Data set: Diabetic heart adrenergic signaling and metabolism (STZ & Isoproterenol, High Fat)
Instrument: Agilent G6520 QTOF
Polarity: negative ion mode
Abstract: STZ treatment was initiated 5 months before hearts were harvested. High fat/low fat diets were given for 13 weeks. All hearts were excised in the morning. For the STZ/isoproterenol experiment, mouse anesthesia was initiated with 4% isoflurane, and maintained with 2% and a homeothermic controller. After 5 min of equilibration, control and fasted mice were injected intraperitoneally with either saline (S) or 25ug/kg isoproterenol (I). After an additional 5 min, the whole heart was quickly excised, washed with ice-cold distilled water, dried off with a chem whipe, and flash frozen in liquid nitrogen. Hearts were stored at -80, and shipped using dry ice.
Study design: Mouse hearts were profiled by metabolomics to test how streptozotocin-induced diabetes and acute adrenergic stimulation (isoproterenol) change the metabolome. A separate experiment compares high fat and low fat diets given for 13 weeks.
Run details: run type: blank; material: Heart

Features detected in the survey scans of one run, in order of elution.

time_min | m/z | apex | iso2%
3.71 | 463.309 | 5.3e3 | -
3.71 | 287.011 | 5.3e3 | -
3.71 | 135.037 | 3.9e3 | -
3.71 | 557.435 | 3.7e3 | -
3.71 | 559.448 | 3.6e3 | -
3.71 | 371.264 | 1.8e3 | -
3.71 | 302.995 | 1.7e3 | -
3.71 | 131.027 | 1.5e3 | -
3.71 | 481.296 | 1.5e3 | -
3.73 | 135.038 | 3.9e3 | -
3.73 | 379.232 | 3.6e3 | -
3.73 | 943.750 | 1.7e3 | -
3.73 | 233.000 | 1.6e3 | -
3.74 | 265.207 | 5.6e3 | -
3.74 | 1034.743 | 2.5e3 | -
3.74 | 180.049 | 2.4e3 | -
3.74 | 865.522 | 2.0e3 | -
3.74 | 349.206 | 1.9e3 | -
3.74 | 408.294 | 1.7e3 | -
3.74 | 150.050 | 1.4e3 | -
3.76 | 230.001 | 6.5e3 | -
3.76 | 1093.958 | 3.7e3 | -
3.76 | 533.435 | 3.1e3 | -
3.76 | 237.209 | 3.0e3 | -
3.76 | 527.411 | 2.5e3 | -
3.76 | 218.989 | 2.3e3 | -
3.76 | 433.268 | 2.3e3 | -
3.76 | 230.989 | 2.0e3 | -
3.76 | 394.278 | 2.0e3 | -
3.76 | 256.074 | 1.8e3 | -
3.78 | 337.219 | 4.5e3 | -
3.78 | 455.355 | 3.7e3 | -
3.78 | 467.298 | 3.5e3 | 29
3.78 | 1174.182 | 2.1e3 | -
3.78 | 347.241 | 1.9e3 | -
3.78 | 1061.763 | 1.8e3 | -
3.79 | 467.302 | 3.6e3 | 28
3.79 | 161.036 | 3.2e3 | -
3.79 | 327.218 | 2.8e3 | -
3.79 | 311.147 | 2.6e3 | -
